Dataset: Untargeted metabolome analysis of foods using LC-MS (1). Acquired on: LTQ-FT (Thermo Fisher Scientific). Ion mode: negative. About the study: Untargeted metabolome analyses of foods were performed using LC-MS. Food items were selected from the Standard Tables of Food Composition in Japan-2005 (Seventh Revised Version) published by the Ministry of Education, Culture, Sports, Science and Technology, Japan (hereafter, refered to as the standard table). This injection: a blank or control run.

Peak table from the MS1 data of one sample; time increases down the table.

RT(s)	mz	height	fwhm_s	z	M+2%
5788	878.383	1.9e3	30	-	-
5788	790.454	1.8e3	11	-	-
5788	536.099	1.5e3	38	-	-
5788	865.409	1.4e3	28	-	-
5788	846.454	1.0e3	36	-	-
5788	963.544	8.5e2	43	-	-
5788	800.445	8.3e2	50	-	-
5788	638.076	7.6e2	22	-	-
5788	836.421	7.1e2	33	-	-
5788	354.219	5.8e2	34	-	-
5791	426.243	7.9e2	83	-	-
5791	486.143	7.0e2	26	-	-
5793	552.434	1.1e3	47	-	-
5793	705.498	9.2e2	75	-	-
5796	520.341	1.8e3	58	-	-
5796	313.239	1.1e3	17	-	-
5796	394.599	8.4e2	62	-	-
5796	890.366	5.8e2	36	-	-
5799	1354.018	1.9e3	30	-	-
5799	538.096	1.7e3	33	-	-
5799	1110.758	1.5e3	33	1	-
5799	848.427	1.3e3	36	-	-
5799	749.429	1.3e3	53	-	-
5799	448.262	1.2e3	53	-	-
5799	596.110	1.1e3	36	-	-
5799	394.605	1.1e3	22	-	-
5799	560.133	1.0e3	22	-	-
5799	500.123	9.4e2	44	-	-
5802	780.462	2.2e3	27	1	70
5802	844.396	2.1e3	44	1	-
5802	790.490	2.1e3	16	-	-
5802	808.455	2.0e3	11	-	-
5802	613.826	2.0e3	22	-	-
5802	575.144	1.9e3	16	-	-
5802	1343.903	1.7e3	36	-	-
5802	836.476	1.6e3	30	-	-
5802	560.170	1.6e3	19	-	-
5802	602.171	1.6e3	22	-	-
5802	795.444	1.6e3	19	-	-
5802	570.162	1.6e3	11	-	-
5802	858.437	1.5e3	44	-	-
5802	872.418	1.5e3	27	-	-
5802	690.411	1.4e3	38	-	-
5802	789.198	1.4e3	19	-	-
5802	836.440	1.3e3	16	-	-
5802	796.437	1.3e3	19	-	-
5802	424.953	1.2e3	22	-	-
5802	822.446	1.1e3	38	-	-
5802	456.150	1.1e3	30	-	-
5802	564.120	1.1e3	30	-	-
5802	1365.979	8.6e2	25	-	-
5802	869.469	8.6e2	27	-	-
5802	791.456	8.2e2	36	-	-
5802	295.228	6.6e2	64	-	-
5804	520.216	2.1e3	44	-	-
5804	812.406	2.0e3	22	1	54
5804	818.484	1.8e3	13	1	-
5804	808.419	1.8e3	11	-	-
5804	840.410	1.7e3	24	-	-
5804	1088.762	1.6e3	33	1	-
5804	480.815	1.5e3	38	-	-
5804	612.475	1.4e3	44	-	-
5804	620.144	1.4e3	22	-	-
5804	804.433	1.4e3	22	-	-
5804	449.944	1.3e3	64	-	-
5804	517.596	1.2e3	41	-	-
5804	424.959	1.2e3	27	-	-
5804	564.280	1.2e3	70	-	-
5804	879.386	1.0e3	47	-	-
5804	670.716	9.7e2	19	-	-
5804	890.429	8.7e2	30	-	-
5804	565.611	8.2e2	24	-	-
5804	556.183	6.3e2	24	-	-
5804	788.474	6.1e2	22	-	-
5804	532.149	4.7e2	38	-	-
5807	454.153	1.5e3	41	-	-
5807	552.440	1.5e3	22	-	-
5807	960.971	1.4e3	44	-	-
5807	570.162	1.4e3	11	-	-
5807	449.382	8.9e2	36	-	-
5810	826.431	2.0e3	44	1	-
5810	690.544	1.7e3	27	-	-
5810	494.124	1.3e3	36	-	-
5810	764.467	1.2e3	19	-	-
5810	791.493	1.2e3	33	-	-
5810	1381.042	1.1e3	19	-	-
5810	774.496	1.1e3	16	-	-
5810	602.134	1.1e3	38	-	-
5810	1138.718	9.8e2	19	-	-
5810	371.153	9.4e2	24	-	-
5810	1094.750	9.3e2	38	-	-
5810	251.071	7.4e2	70	-	-
5812	846.393	1.3e3	24	-	-
5812	504.109	9.6e2	19	-	-
5815	690.563	2.0e3	28	-	-
5815	552.449	1.5e3	47	-	-
5815	424.964	1.4e3	47	-	-
5815	394.610	1.2e3	25	-	-
5815	747.872	9.4e2	19	-	-
5815	502.231	9.2e2	31	-	-
5815	448.542	8.2e2	27	-	-
5818	613.839	1.8e3	39	-	-
5818	661.471	1.1e3	101	-	-
5818	643.461	8.8e2	47	-	-
5818	679.482	8.4e2	73	-	-
5818	367.194	5.0e2	28	-	-
5821	611.472	2.2e3	50	-	-
5821	339.216	1.0e3	20	-	-
5821	344.270	7.6e2	56	-	-
5821	463.233	6.8e2	33	-	-
5821	361.278	5.3e2	34	-	-
5823	597.492	5.8e2	20	-	-
5823	297.153	5.7e2	17	-	-
5823	405.286	5.6e2	17	-	-
5826	397.255	1.2e3	20	-	-
5826	615.503	9.4e2	61	-	-
5826	281.249	8.8e2	65	-	-
5826	665.503	8.7e2	25	-	-
5826	311.223	7.0e2	50	-	-
5826	737.487	5.4e2	17	-	-
5829	359.262	4.9e2	23	-	-
5829	197.191	4.8e2	20	-	-
5832	450.226	6.0e2	28	-	-
5832	426.243	5.4e2	17	-	-
5835	340.240	1.1e3	107	-	-
5835	444.227	5.8e2	20	-	-
5838	408.269	1.4e3	47	-	-
5838	241.181	1.2e3	64	-	-
5838	358.250	8.2e2	57	-	-
5841	690.540	1.3e3	34	-	-
5841	783.456	1.1e3	11	-	-
5841	454.274	9.6e2	22	-	-
5841	552.424	7.8e2	28	-	-
5844	514.164	2.1e3	20	-	-
5844	454.153	1.9e3	19	-	-
5844	868.468	1.6e3	20	-	-
5844	844.396	1.4e3	17	-	-
5844	588.155	1.3e3	22	-	-
5844	1381.072	1.2e3	28	-	-
5844	876.387	1.2e3	19	-	-
5844	634.142	1.2e3	42	-	-
5844	836.441	1.1e3	14	-	-
5844	846.454	1.1e3	14	-	-
5844	804.435	1.1e3	11	-	-
5844	325.257	1.1e3	45	-	-
5844	538.096	1.1e3	14	-	-
5844	1125.741	9.6e2	14	-	-
5844	542.204	9.3e2	14	-	-
5844	448.541	8.8e2	87	-	-
5844	500.122	8.4e2	22	-	-
5844	502.227	7.9e2	43	-	-
5844	460.371	7.6e2	25	-	-
5844	620.145	7.4e2	19	-	-
5844	776.475	7.1e2	19	-	-
5846	602.170	1.7e3	14	-	-
5846	812.407	1.6e3	19	-	-
5846	504.109	8.8e2	19	-	-
5846	592.141	8.6e2	20	-	-
5846	486.143	8.3e2	19	-	-
5846	564.120	8.0e2	25	-	-
5846	570.104	7.9e2	28	-	-
5846	424.949	7.3e2	31	-	-
5846	506.106	7.2e2	28	-	-
5849	524.193	2.1e3	19	-	-
5849	690.550	1.9e3	19	-	-
5849	808.456	1.6e3	19	-	-
5849	613.820	1.6e3	25	-	-
5849	864.404	1.6e3	22	-	-
5849	552.437	1.5e3	25	-	-
5849	1110.405	1.4e3	14	-	-
5849	790.455	1.4e3	19	1	-
5849	854.452	1.4e3	17	-	-
5849	804.470	1.4e3	19	-	-
5849	848.428	1.3e3	14	1	-
5849	494.124	1.3e3	14	-	-
5849	456.150	1.3e3	16	-	-
5849	394.604	1.2e3	25	-	-
5849	782.454	1.2e3	22	-	-
5849	846.394	1.2e3	19	-	-
5849	1102.778	1.1e3	14	-	-
5849	570.163	1.1e3	14	-	-
5849	424.956	1.1e3	34	-	-
5849	818.484	1.1e3	16	-	-
5849	789.191	1.0e3	37	-	-
5849	355.231	8.2e2	37	-	-
5849	920.729	8.0e2	25	-	-
5849	502.220	7.2e2	31	-	-
5849	602.133	7.1e2	11	-	-
5852	840.411	1.3e3	25	-	-
5852	517.472	7.0e2	92	-	-
5852	609.535	6.9e2	28	-	-
5852	840.474	5.9e2	19	-	-
5854	564.134	6.1e2	14	-	-
5860	295.228	7.4e2	48	-	-
5860	523.217	5.0e2	26	-	-
5863	371.226	1.1e3	84	-	-
5863	339.200	7.0e2	31	-	-
5863	450.790	6.2e2	143	-	-
5866	353.215	1.9e3	31	-	-
5866	394.609	7.4e2	26	-	-
5866	297.153	6.7e2	35	-	-
5866	545.209	6.1e2	44	-	-
5866	565.343	5.0e2	23	-	-
5866	435.224	4.6e2	26	-	-
5869	311.223	8.4e2	29	-	-
5872	613.831	1.4e3	18	-	-
5872	690.561	1.1e3	17	-	-
5872	298.247	1.0e3	77	-	-
5872	552.450	9.8e2	26	-	-
5872	519.966	6.0e2	24	-	-
5872	413.231	5.8e2	32	-	-
5872	548.193	4.8e2	15	-	-
5875	300.263	1.4e3	108	-	-
5875	454.274	7.1e2	26	-	-
5875	468.236	6.7e2	26	-	-
5875	503.263	5.7e2	26	-	-
5875	515.263	5.7e2	76	-	-
5878	394.603	8.9e2	12	-	-
5878	552.439	8.7e2	12	-	-
5880	385.205	6.3e2	159	-	-
5880	747.527	4.6e2	41	-	-
5883	251.071	5.6e2	102	-	-
5886	329.233	1.3e3	46	-	-
5886	197.191	7.0e2	73	-	-
5886	436.310	5.6e2	21	-	-
5886	645.477	4.7e2	41	-	-
5889	613.800	1.4e3	27	-	-
5889	225.222	1.4e3	29	-	-
5889	552.422	9.0e2	24	-	-
5889	394.587	8.3e2	24	-	-
5889	424.942	7.6e2	44	-	-
5889	367.195	6.8e2	44	-	-
5889	413.231	6.0e2	24	-	-
5892	737.506	2.0e3	64	-	-
5892	705.498	1.7e3	59	-	-
5892	690.522	1.3e3	18	-	-
5892	358.250	6.9e2	53	-	-
5892	779.499	6.0e2	56	-	-
5895	849.079	5.8e2	30	-	-
5895	430.973	5.3e2	61	-	-
5898	750.127	1.4e3	24	1	-
5898	269.212	1.3e3	76	-	-
5898	690.559	1.3e3	26	-	-
5898	738.491	5.4e2	47	-	-
5898	677.484	5.0e2	32	-	-
5898	281.070	4.9e2	92	-	-
5898	481.351	4.8e2	27	-	-
5901	719.477	7.5e2	27	-	-
5901	341.215	6.2e2	50	-	-
5901	454.272	5.6e2	50	-	-
5901	826.449	5.2e2	41	-	-
5904	353.215	1.7e3	79	-	-
5904	394.594	1.1e3	38	-	-
5904	738.510	8.3e2	26	-	-
5904	751.467	7.2e2	44	-	-
5904	373.242	5.3e2	12	-	-
5904	801.529	5.1e2	41	-	-
5907	690.534	1.2e3	38	-	-
5907	737.488	1.2e3	50	-	-
5907	706.501	8.7e2	53	-	-
5907	197.191	8.5e2	53	-	-
5907	286.247	8.4e2	67	-	-
5907	692.522	7.8e2	67	-	-
5907	435.224	5.4e2	32	-	-
5910	265.148	1.2e3	29	-	-
5910	329.233	1.2e3	38	-	-
5910	545.210	9.7e2	21	-	-
5910	331.249	8.4e2	85	-	-
5910	769.477	7.0e2	56	-	-
5910	481.996	5.6e2	32	-	-
5910	461.313	4.9e2	32	-	-
5913	361.278	6.7e2	67	-	-
5913	801.427	6.4e2	23	-	-
5913	494.124	6.0e2	50	-	-
5913	489.209	5.0e2	41	-	-
5916	225.222	1.8e3	38	-	-
5916	782.452	7.8e2	26	-	-
5916	786.461	7.7e2	35	-	-
5916	789.188	6.6e2	32	-	-
5916	283.228	5.8e2	123	-	-
5916	513.201	5.0e2	29	-	-
5919	255.197	8.2e2	124	-	-
5919	749.430	6.3e2	23	-	-
5919	383.241	5.1e2	23	-	-
5919	435.242	4.7e2	20	-	-
5922	832.413	9.2e2	90	-	-
5922	552.433	8.3e2	38	-	-
5922	424.950	7.5e2	29	-	-
5922	502.212	6.9e2	38	-	-
5922	564.133	6.7e2	96	-	-
5922	609.537	6.1e2	50	-	-
5922	796.472	4.8e2	56	-	-
5922	614.045	4.8e2	23	-	-
5924	613.819	1.3e3	17	-	-
5924	690.544	1.3e3	14	-	-
5924	424.955	7.6e2	26	-	-
5927	298.247	1.2e3	56	-	-
5927	523.216	4.8e2	29	-	-
5927	679.500	4.6e2	17	-	-
5930	297.153	1.2e3	50	-	-
5930	444.245	8.0e2	117	-	-
5930	1365.978	6.0e2	29	-	-
5933	552.448	9.7e2	26	-	-
5933	394.610	9.6e2	12	-	-
5933	424.964	8.5e2	49	-	-
5933	819.437	7.2e2	52	-	-
5936	690.577	8.7e2	17	-	-
5936	1035.844	6.6e2	79	-	-
5936	289.184	5.1e2	26	-	-
5939	425.213	7.1e2	91	-	-
5939	341.215	5.0e2	26	-	-
5939	419.266	4.5e2	41	-	-
5942	683.707	5.9e2	32	-	-
5942	430.248	5.3e2	76	-	-
5945	1348.940	1.5e3	76	-	-
5945	613.828	1.5e3	35	-	-
5945	552.441	9.9e2	26	-	-
5945	394.603	8.5e2	43	-	-
5945	502.222	6.4e2	43	-	-
5945	449.382	5.4e2	23	-	-
5945	518.218	4.9e2	23	-	-
5948	1110.336	9.2e2	32	-	-
5948	481.996	5.9e2	20	-	-
5948	367.195	5.2e2	14	-	-
5948	614.045	5.0e2	29	-	-
5950	690.553	1.5e3	23	-	-
5950	339.291	1.1e3	23	-	-
5950	460.376	6.2e2	35	-	-
5953	1351.473	6.5e2	38	-	-
5953	327.218	5.4e2	47	-	-
5953	527.200	5.0e2	26	-	-
5953	257.212	4.6e2	23	-	-
5956	1080.768	2.2e3	12	-	-
5956	818.434	1.4e3	15	1	-
5956	552.138	1.0e3	20	-	-
5956	836.478	6.9e2	12	-	-
5956	779.517	5.0e2	50	-	-
5959	1088.797	2.1e3	18	1	-
5959	534.128	1.8e3	15	-	-
5959	780.462	1.4e3	15	1	-
5959	805.509	1.3e3	23	-	-
5959	570.199	1.1e3	20	-	-
5959	620.181	1.1e3	15	-	-
5959	1381.071	1.0e3	32	-	-
5959	789.201	8.7e2	35	-	-
5959	524.193	8.5e2	32	-	-
5959	602.171	7.9e2	24	-	-
5959	517.472	4.7e2	26	-	-
5962	454.274	9.9e2	35	-	-
5962	358.250	7.0e2	61	-	-
5962	465.322	5.7e2	29	-	-
5962	709.526	5.7e2	12	-	-
5962	467.250	5.0e2	73	-	-
5965	1110.285	8.7e2	15	-	-
5965	1346.416	5.6e2	23	-	-
5965	523.217	5.0e2	12	-	-
5971	255.197	8.1e2	32	-	-
5971	679.500	5.8e2	35	-	-
5971	679.546	5.0e2	32	-	-
5974	789.227	7.0e2	27	-	-
5974	341.252	6.2e2	140	-	-
5974	251.072	5.8e2	56	-	-
5974	747.508	5.4e2	55	-	-
5974	701.558	5.1e2	32	-	-
5977	371.226	1.2e3	50	-	-
5977	745.549	8.4e2	29	-	-
5980	447.064	1.1e3	20	-	-
5980	394.622	6.6e2	29	-	-
5980	1065.996	5.4e2	18	-	-
5980	747.526	4.7e2	41	-	-
5980	127.332	4.6e2	41	-	-
5980	801.431	4.6e2	20	-	-
5983	460.394	6.8e2	32	-	-
5983	854.453	5.4e2	44	-	-
5983	325.221	4.6e2	26	-	-
5986	613.857	1.2e3	18	-	-
5986	789.238	8.2e2	20	-	-
5986	1381.136	7.8e2	14	-	-
5986	394.625	7.8e2	23	-	-
5986	733.136	7.5e2	20	-	-
5986	373.045	6.6e2	17	-	-
5988	297.153	1.6e3	55	-	-
5988	690.589	1.4e3	23	-	-
5988	470.216	1.1e3	32	-	-
5988	424.980	8.7e2	26	-	-
5988	552.471	8.5e2	14	-	-
5988	444.245	7.1e2	23	-	-
5988	482.211	6.3e2	26	-	-
5988	407.260	5.1e2	44	-	-
5991	341.216	6.0e2	55	-	-
5991	794.441	5.3e2	108	-	-
5994	515.866	5.3e2	17	-	-
5994	592.142	5.1e2	35	-	-
5994	1090.800	4.8e2	23	-	-
5997	836.478	7.6e2	31	-	-
5997	634.142	7.3e2	38	-	-
5997	367.247	5.7e2	38	-	-
6006	421.245	9.6e2	36	-	-
6006	407.259	6.8e2	19	-	-
6009	574.323	1.1e3	11	-	-
